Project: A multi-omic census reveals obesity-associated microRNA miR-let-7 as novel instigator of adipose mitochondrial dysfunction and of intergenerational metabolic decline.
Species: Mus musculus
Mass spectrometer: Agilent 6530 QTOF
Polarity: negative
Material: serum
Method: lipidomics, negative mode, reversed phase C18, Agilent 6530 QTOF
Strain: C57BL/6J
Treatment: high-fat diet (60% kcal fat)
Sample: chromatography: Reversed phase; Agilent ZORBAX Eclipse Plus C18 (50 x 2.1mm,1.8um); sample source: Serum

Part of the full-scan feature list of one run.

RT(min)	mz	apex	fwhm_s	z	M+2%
1.83	1187.741	5.1e3	7	1	27
1.83	89.027	4.8e3	15	-	-
1.83	558.336	4.4e3	10	1	44
1.84	664.382	3.2e4	9	1	8
1.84	1105.740	2.4e4	6	1	23
1.84	508.343	8.3e3	8	1	-
1.84	636.352	4.9e3	8	1	-
1.84	358.298	4.1e3	5	1	-
1.85	413.294	1.3e4	6	1	-
1.86	746.384	7.0e3	11	1	12
1.88	251.205	1.5e4	6	1	-
1.95	562.316	5.6e3	7	1	11
1.96	480.312	3.6e4	6	1	5
2.03	608.394	5.4e3	8	-	-
2.10	227.205	8.4e4	6	1	2
2.11	309.207	1.5e4	7	1	-
2.12	391.211	5.1e3	7	1	-
2.12	248.964	5.8e3	55	-	-
2.27	441.232	4.1e3	6	1	-
2.28	277.221	9.8e4	8	1	-
2.28	359.223	1.4e4	8	1	5
2.30	143.995	5.4e3	160	-	-
2.32	301.220	1.4e4	6	1	6
2.36	596.395	3.7e3	8	1	-
2.42	577.319	4.3e3	8	1	-
2.42	629.312	4.0e3	7	1	17
2.43	253.221	2.4e5	8	1	-
2.43	465.307	2.2e5	7	1	9
2.43	335.223	3.2e4	8	1	7
2.43	547.309	3.1e4	8	1	12
2.43	550.287	6.5e3	8	1	-
2.43	601.281	3.8e3	8	1	17
2.44	417.226	9.6e3	8	-	-
2.45	415.309	1.3e4	6	1	-
2.61	499.175	4.6e3	16	-	-
2.62	241.221	1.5e4	6	1	-
2.65	421.160	3.8e3	50	-	-
2.69	695.313	7.7e3	5	1	13
2.77	525.244	2.1e4	5	1	9
2.77	415.213	7.9e3	4	1	-
2.77	519.228	7.2e3	6	1	-
2.77	364.216	5.7e3	6	1	-
2.78	279.237	1.8e6	5	1	3
2.78	361.239	2.4e5	5	1	4
2.78	443.242	6.8e4	5	1	-
2.78	736.520	3.5e4	5	1	17
2.78	581.457	3.5e4	4	1	10
2.78	663.459	2.7e4	4	1	-
2.78	745.462	1.1e4	4	1	16
2.78	437.225	1.0e4	5	1	-
2.78	607.247	6.7e3	7	1	-
2.78	601.231	5.2e3	6	1	-
2.78	391.249	5.0e3	6	1	-
2.78	827.466	4.6e3	5	1	15
2.78	793.461	4.1e3	4	1	-
2.78	739.448	4.0e3	4	1	25
2.79	327.237	3.4e5	5	1	3
2.79	409.239	6.3e4	5	1	5
2.79	629.456	2.1e4	5	1	13
2.79	711.459	1.1e4	4	1	20
2.79	377.214	6.8e3	5	1	-
2.79	495.371	4.3e3	6	1	-
2.79	677.456	4.1e3	4	1	-
2.80	610.410	1.4e4	6	1	10
2.80	491.242	1.3e4	5	1	7
2.80	283.260	4.6e3	3	-	-
2.80	463.211	4.3e3	6	1	-
2.80	573.244	3.8e3	5	1	-
2.80	605.457	1.8e4	4	1	14
2.80	687.459	1.0e4	4	1	-
2.80	769.460	4.0e3	4	1	25
2.81	303.237	4.2e5	5	1	3
2.81	385.239	7.2e4	5	1	4
2.81	467.242	1.6e4	4	1	-
2.81	653.455	7.8e3	3	1	18
2.82	549.245	4.8e3	5	1	-
2.86	267.236	2.2e4	5	1	-
2.86	479.375	4.7e3	6	1	14
2.89	445.203	1.1e4	18	1	-
2.95	339.237	3.1e4	5	1	-
2.97	605.408	5.5e3	5	1	16
2.97	489.280	5.4e3	36	-	-
3.01	329.252	6.6e4	4	1	3
3.01	411.254	1.3e4	4	1	-
3.01	391.211	6.8e3	6	-	-
3.01	577.230	6.7e3	5	1	-
3.01	773.448	4.6e3	4	1	-
3.01	493.258	4.3e3	4	1	-
3.02	255.237	1.5e6	5	1	2
3.02	337.239	2.5e5	5	1	-
3.02	419.242	8.6e4	5	1	5
3.02	501.244	2.8e4	5	1	6
3.02	615.459	2.7e4	4	1	10
3.02	533.457	2.7e4	4	1	7
3.02	697.462	1.4e4	4	1	14
3.02	413.226	1.2e4	5	1	-
3.02	583.248	1.1e4	6	1	8
3.02	495.228	9.4e3	5	1	8
3.02	353.213	7.5e3	5	1	-
3.02	691.447	6.3e3	4	1	12
3.02	367.250	4.5e3	6	1	-
3.02	435.217	4.4e3	5	1	28
3.03	779.466	6.4e3	4	1	16
3.03	659.232	4.8e3	6	1	-
3.03	855.454	3.7e3	4	1	-
3.07	387.254	1.4e4	5	1	-
3.07	469.259	4.0e3	6	1	-
3.08	305.252	8.7e4	4	1	3
3.12	537.382	7.0e3	6	1	14
3.13	469.031	3.9e3	10	-	-
3.16	329.252	3.0e4	5	1	6
3.17	411.254	6.3e3	5	-	-
3.19	495.370	4.3e3	6	1	-
3.19	780.544	4.0e3	5	1	18
3.20	281.253	2.8e6	5	1	2
3.20	363.255	4.4e5	5	1	3
3.20	527.260	3.3e4	6	1	8
3.20	439.241	1.5e4	5	1	-
3.20	521.243	1.1e4	6	1	10
3.20	417.226	1.0e4	6	-	-
3.20	379.230	1.0e4	5	1	18
3.20	366.232	9.7e3	6	-	-
3.20	831.497	9.2e3	5	1	15
3.20	889.724	6.5e3	4	1	22
3.20	971.727	6.4e3	4	1	25
3.20	825.478	6.1e3	5	1	20
3.20	661.474	5.6e3	4	1	19
3.20	461.232	5.0e3	5	1	25
3.20	499.227	4.4e3	7	1	-
3.20	423.271	3.7e3	7	1	-
3.21	445.257	1.2e5	5	1	-
3.21	585.488	6.8e4	4	1	10
3.21	667.491	5.7e4	5	1	12
3.21	749.493	2.3e4	5	1	14
3.21	743.476	8.1e3	4	1	21
3.21	603.245	7.5e3	7	1	11
3.21	393.265	6.0e3	6	1	-
3.21	339.211	4.8e3	5	-	-
3.21	1053.728	3.9e3	5	1	28
3.21	622.383	3.9e3	5	1	-
3.22	609.262	1.0e4	7	1	9
3.22	907.483	4.3e3	5	1	21
3.23	349.239	3.9e3	8	1	-
3.24	685.249	4.4e3	9	1	-
3.30	764.551	1.6e4	5	1	19
3.31	355.268	6.6e3	4	1	-
3.33	590.447	7.7e3	6	1	-
3.35	351.254	4.6e3	6	-	-
3.36	331.267	5.6e4	4	1	5
3.36	269.252	2.8e4	5	1	3
3.36	560.437	1.8e4	5	1	12
3.36	413.271	9.2e3	4	1	-
3.40	602.447	1.3e4	6	1	-
3.43	307.267	7.5e4	5	1	3
3.43	604.463	3.2e4	5	1	13
3.43	389.274	1.1e4	5	1	8
3.44	1002.521	4.1e3	6	1	25
3.48	776.500	6.6e3	4	1	20
3.51	1370.776	5.7e3	5	1	39
3.53	574.453	1.7e5	6	1	11
3.53	295.267	8.7e3	6	1	-
3.53	656.456	5.5e3	6	1	15
3.57	616.463	1.8e4	7	1	-
3.57	586.452	5.5e3	9	1	24
3.61	618.479	6.1e4	6	1	12
3.63	604.463	9.8e3	5	1	15
3.71	283.268	8.0e5	4	1	2
3.71	365.270	1.2e5	4	1	3
3.71	447.273	4.0e4	4	1	5
3.71	529.276	1.6e4	4	1	6
3.71	589.519	1.0e4	4	1	-
3.71	671.520	1.0e4	3	1	13
3.71	611.279	6.8e3	6	1	-
3.71	441.256	5.3e3	7	1	18
3.71	523.259	5.2e3	5	-	-
3.71	753.523	4.8e3	4	1	15
3.71	419.242	4.8e3	7	1	-
3.71	605.262	4.3e3	5	1	-
3.73	369.304	3.0e4	4	1	5
3.73	451.306	6.6e3	5	1	-
3.77	397.302	6.4e3	4	1	-
3.79	1004.539	4.2e3	9	-	-
3.83	670.471	5.2e3	5	1	22
3.84	588.469	1.6e5	5	1	11
3.85	309.283	8.3e4	4	1	4
3.85	158.979	2.2e4	77	-	-
3.86	391.286	1.1e4	5	1	6
3.86	473.288	4.0e3	5	1	-
3.87	630.478	6.4e3	6	1	-
3.90	521.387	2.5e4	5	1	9
3.90	603.390	7.5e3	5	1	-
3.91	632.494	2.0e4	5	1	13
3.94	738.508	4.3e3	8	1	20
3.97	641.411	1.1e4	5	1	14
3.99	734.554	4.1e3	5	1	-
4.00	463.015	5.2e3	82	-	-
4.01	733.551	9.3e3	5	-	-
4.05	159.980	4.1e3	77	-	-
4.05	740.525	4.0e3	7	1	17
4.06	833.519	6.2e4	5	1	14
4.06	915.522	5.1e3	5	1	23
4.06	1081.698	4.4e3	6	1	26
4.07	100.937	1.1e4	77	-	-
4.07	297.283	5.6e3	5	1	-
4.09	764.527	5.2e3	8	1	18
4.12	857.520	2.2e5	5	1	-
4.12	881.519	1.8e4	5	1	-
4.12	939.522	1.3e4	5	1	-
4.12	1021.527	4.1e3	5	1	-
4.15	602.484	4.8e4	5	1	12
4.18	759.567	4.5e4	6	1	13
4.18	841.569	6.2e3	6	1	22
4.20	859.533	4.3e4	13	1	-
4.21	461.366	4.8e3	6	1	19
4.25	883.535	8.3e4	6	1	-
4.26	745.503	9.2e3	6	1	-
4.26	861.543	6.0e3	11	-	-
4.26	965.538	5.7e3	7	1	-
4.28	747.566	1.8e4	6	1	14
4.29	465.311	7.1e3	13	1	18
4.30	1063.689	8.1e3	6	1	22
4.37	835.535	1.8e4	6	1	16
4.39	871.535	1.4e4	5	1	20
4.39	700.537	6.2e3	6	1	19
4.39	469.032	4.1e3	80	1	-
4.39	700.540	6.3e3	5	1	19
4.39	742.540	4.6e3	5	1	17
4.44	311.298	1.7e4	5	1	-
4.44	766.539	4.0e3	11	-	-
4.44	846.556	1.0e4	5	1	18
4.44	815.555	6.5e3	6	1	20
4.45	732.564	9.1e4	5	1	12
4.45	768.541	1.3e4	6	1	47
4.45	814.565	9.1e3	6	-	-
4.45	822.594	4.4e3	6	1	16
4.45	795.557	4.0e3	5	1	-
4.49	1426.839	1.0e4	5	1	40
4.50	387.029	9.2e3	83	-	-
4.50	788.545	8.0e3	6	1	34
4.52	446.378	1.8e4	6	1	8
4.53	445.203	1.3e4	78	1	7
4.53	445.370	1.3e4	5	-	-
4.53	143.026	3.9e3	229	-	-
4.54	305.026	2.0e4	202	-	-
4.54	337.314	9.6e3	5	1	7
4.54	519.371	6.9e3	5	-	-
4.56	843.584	2.1e4	4	1	17
4.56	747.524	1.0e4	5	1	15
4.56	925.587	7.3e3	5	1	20
4.56	1007.591	3.7e3	5	1	22
4.57	761.583	1.9e5	5	1	12
4.57	687.545	5.4e3	5	1	17
4.57	919.570	4.2e3	5	1	-
4.57	812.546	3.9e3	6	1	-
4.58	943.552	6.6e3	4	1	-
4.59	861.551	2.2e5	5	1	15
4.60	537.382	3.4e4	5	1	7
4.61	627.501	4.1e4	5	1	-
4.64	885.552	2.7e6	6	1	17
4.64	885.782	2.3e5	6	1	13
4.64	909.550	3.9e4	6	1	-
4.64	887.900	1.4e4	3	-	-
4.65	968.556	2.0e4	11	-	-
4.65	1043.538	3.8e3	8	1	27
4.66	1049.555	7.4e3	10	1	-
4.67	629.513	8.9e3	8	-	-
4.68	967.553	3.6e4	11	-	-
4.68	830.560	7.1e3	8	1	15
4.68	1131.557	3.8e3	10	1	26
4.68	1065.521	3.8e3	9	1	22
4.69	752.538	5.0e3	10	1	35
4.69	630.518	3.9e3	6	1	-
4.69	777.556	3.8e3	6	1	-
4.70	828.546	1.3e4	4	1	-
4.70	804.584	6.1e3	5	1	-
4.73	714.554	8.0e4	5	1	22
4.73	750.530	8.1e3	6	1	-
4.74	915.600	8.8e3	5	1	24
4.75	796.556	5.0e3	6	1	26
4.76	479.377	5.0e4	5	1	6
4.76	659.514	6.5e3	6	1	-
4.76	896.564	5.6e3	15	1	27
4.77	899.566	1.5e4	6	1	19
4.77	561.379	9.6e3	5	1	13
4.78	814.561	4.0e4	10	1	16
4.78	293.181	1.6e4	10	1	-
4.78	790.534	3.6e3	4	1	-
4.78	911.566	4.2e4	5	1	19
4.78	838.560	2.6e4	11	1	-
4.78	143.995	1.9e4	6	-	-
4.78	89.027	9.3e3	8	-	-
4.78	61.992	7.2e3	7	-	-
4.78	291.011	5.6e3	7	-	-
4.78	101.004	4.2e3	9	-	-
4.78	449.154	4.1e3	7	1	-
4.78	482.153	3.9e3	7	-	-
4.78	325.187	3.8e3	8	-	-
4.78	276.996	3.7e3	6	-	-
4.79	171.031	5.7e4	7	1	-
4.79	305.026	4.0e4	18	1	3
4.79	223.024	4.0e4	22	-	-
4.79	141.117	3.4e4	3	-	-
4.79	194.992	3.2e4	10	1	-
4.79	299.010	3.2e4	8	1	4
4.79	127.004	2.2e4	7	1	-
4.79	387.029	2.0e4	7	1	-
4.79	381.012	1.5e4	8	1	-
4.79	463.015	1.3e4	7	1	-
4.79	201.040	1.0e4	21	-	-
4.79	787.597	9.1e3	5	-	-
4.79	309.178	8.8e3	8	1	55
4.79	116.975	8.6e3	5	-	-
4.79	319.234	6.3e3	7	1	-
4.79	376.105	6.2e3	7	-	-
4.79	401.140	6.2e3	7	1	-
4.79	283.035	5.7e3	6	-	-
4.79	337.232	4.9e3	7	-	-
4.79	159.980	4.3e3	10	-	-
4.79	297.088	3.8e3	6	-	-
4.80	773.535	6.5e4	4	1	14
4.80	489.378	2.9e4	7	1	7
4.80	341.114	1.3e4	7	1	-
4.80	291.203	1.2e4	7	1	-
4.80	400.149	1.2e4	7	-	-
4.80	277.188	1.0e4	8	-	-
4.80	422.134	7.3e3	7	1	-
4.80	340.129	6.7e3	8	-	-
4.80	488.381	6.7e3	6	-	-
4.80	179.060	6.2e3	8	-	-
4.80	855.540	6.0e3	5	-	-
4.80	469.032	5.9e3	7	-	-
4.80	248.965	4.9e3	13	-	-
4.80	253.036	4.8e3	7	-	-
4.80	501.379	4.1e3	6	1	84
4.80	397.230	4.0e3	8	1	-
4.80	545.018	4.0e3	8	-	-
4.80	374.995	3.9e3	8	-	-
4.81	265.151	1.5e4	7	1	-
4.81	305.219	1.1e4	8	1	-
4.81	802.560	7.9e3	5	1	28
4.81	353.205	6.7e3	7	1	-
4.81	763.591	5.8e3	5	-	-
4.81	375.182	5.1e3	10	-	-
4.82	887.566	5.2e5	5	1	14
4.82	445.202	2.4e4	25	-	-
4.82	100.937	1.3e4	10	-	-
4.82	158.979	2.5e4	10	-	-
4.82	969.568	1.4e4	6	1	19
4.83	507.369	4.9e3	11	1	-
4.84	112.989	8.4e4	13	1	-
4.84	68.999	8.3e3	12	-	-
4.84	157.003	6.2e3	7	-	-
4.84	797.538	5.0e3	4	1	30
4.85	446.206	6.0e3	24	1	-
4.85	465.312	5.1e3	26	-	-
4.85	920.565	4.2e3	11	1	-
4.87	181.074	4.8e3	14	-	-
4.88	826.560	3.8e3	9	1	-
4.91	790.562	1.5e4	9	1	16
4.91	922.579	1.2e4	7	1	-
4.91	736.516	3.8e3	11	1	-
4.92	840.578	1.0e5	6	1	15
4.92	1004.581	3.7e3	9	1	28
4.92	812.552	1.3e4	8	1	-
4.93	698.559	8.6e4	6	1	11
4.93	758.580	8.3e4	6	1	13
4.93	863.565	2.1e4	7	-	-
4.93	788.591	1.0e4	7	1	-
4.93	761.577	4.0e3	7	-	-
4.94	734.536	5.7e3	9	1	-
4.96	912.574	8.7e3	6	-	-
4.97	864.576	8.7e4	6	1	15
4.97	946.578	1.1e4	7	1	22
4.97	1028.581	3.8e3	7	1	24
5.00	828.576	5.3e3	7	1	-
5.02	570.511	4.4e3	6	-	-
5.05	1454.869	1.1e4	4	1	39
5.06	980.582	6.1e3	2	1	22
5.07	761.593	4.8e3	4	-	-
5.07	974.566	3.8e3	6	1	22
5.08	913.580	2.3e4	4	1	20
5.09	898.579	3.6e4	7	1	-
5.09	738.509	1.4e4	5	1	15
5.09	760.493	7.4e3	5	1	-
5.11	846.587	1.6e4	6	1	19
5.11	876.597	1.2e4	4	1	24
5.11	792.547	5.8e3	11	1	43
5.11	1574.132	2.4e4	5	1	51
5.11	742.540	2.3e4	6	1	15
5.11	870.552	1.5e4	4	1	-
5.11	802.560	1.1e4	6	1	-
5.12	816.578	1.5e6	6	1	14
5.12	816.798	1.3e5	4	1	9
5.13	786.510	1.1e4	6	1	16
5.13	775.550	9.8e3	6	1	21
5.13	810.515	3.7e3	5	1	-
5.14	762.509	1.7e4	7	1	-
5.14	234.979	4.5e3	14	-	-
5.16	850.563	4.5e3	7	1	-
5.16	864.578	5.8e5	6	1	17
